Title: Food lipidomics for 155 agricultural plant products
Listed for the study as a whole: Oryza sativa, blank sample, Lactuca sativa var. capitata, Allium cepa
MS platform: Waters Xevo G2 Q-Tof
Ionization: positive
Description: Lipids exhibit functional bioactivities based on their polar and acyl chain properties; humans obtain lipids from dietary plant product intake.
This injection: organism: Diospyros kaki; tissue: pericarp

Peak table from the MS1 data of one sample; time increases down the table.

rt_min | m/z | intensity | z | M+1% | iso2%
1.48 | 177.165 | 3.2e2 | - | - | -
1.48 | 427.310 | 3.2e2 | - | - | -
1.49 | 1271.775 | 1.1e3 | - | - | -
1.49 | 207.177 | 6.4e2 | - | - | -
1.49 | 457.369 | 5.4e2 | - | - | -
1.51 | 441.375 | 9.4e2 | - | - | -
1.51 | 1291.761 | 6.5e2 | - | - | -
1.52 | 353.273 | 3.7e2 | - | - | -
1.52 | 456.367 | 3.6e2 | - | - | -
1.52 | 191.183 | 4.7e2 | - | - | -
1.53 | 694.451 | 3.4e2 | - | - | -
1.53 | 722.449 | 4.3e2 | - | - | -
1.53 | 425.375 | 4.1e2 | - | - | -
1.53 | 634.454 | 3.4e2 | - | - | -
1.53 | 318.295 | 6.2e2 | - | - | -
1.54 | 188.959 | 6.4e2 | - | - | -
1.54 | 197.002 | 4.8e2 | - | - | -
1.54 | 155.978 | 4.0e2 | - | - | -
1.54 | 169.130 | 3.7e2 | - | - | -
1.55 | 456.354 | 3.8e2 | - | - | -
1.56 | 147.934 | 6.8e2 | - | - | -
1.56 | 423.362 | 5.4e2 | - | - | -
1.56 | 590.424 | 3.6e2 | - | - | -
1.56 | 634.428 | 3.6e2 | - | - | -
1.58 | 149.933 | 7.4e2 | - | - | -
1.58 | 634.463 | 3.5e2 | - | - | -
1.58 | 253.218 | 5.8e2 | - | - | -
1.59 | 207.172 | 3.5e2 | - | - | -
1.59 | 147.931 | 9.2e2 | - | - | -
1.59 | 155.974 | 4.0e2 | - | - | -
1.59 | 177.052 | 3.8e2 | - | - | -
1.59 | 361.312 | 3.3e2 | - | - | -
1.59 | 391.286 | 3.2e2 | - | - | -
1.60 | 425.373 | 7.8e2 | - | - | -
1.61 | 144.982 | 3.6e2 | - | - | -
1.62 | 473.365 | 4.9e2 | - | - | -
1.62 | 621.398 | 4.3e2 | - | - | -
1.63 | 171.144 | 4.6e2 | - | - | -
1.63 | 284.332 | 9.9e2 | - | - | -
1.63 | 425.380 | 5.7e2 | - | - | -
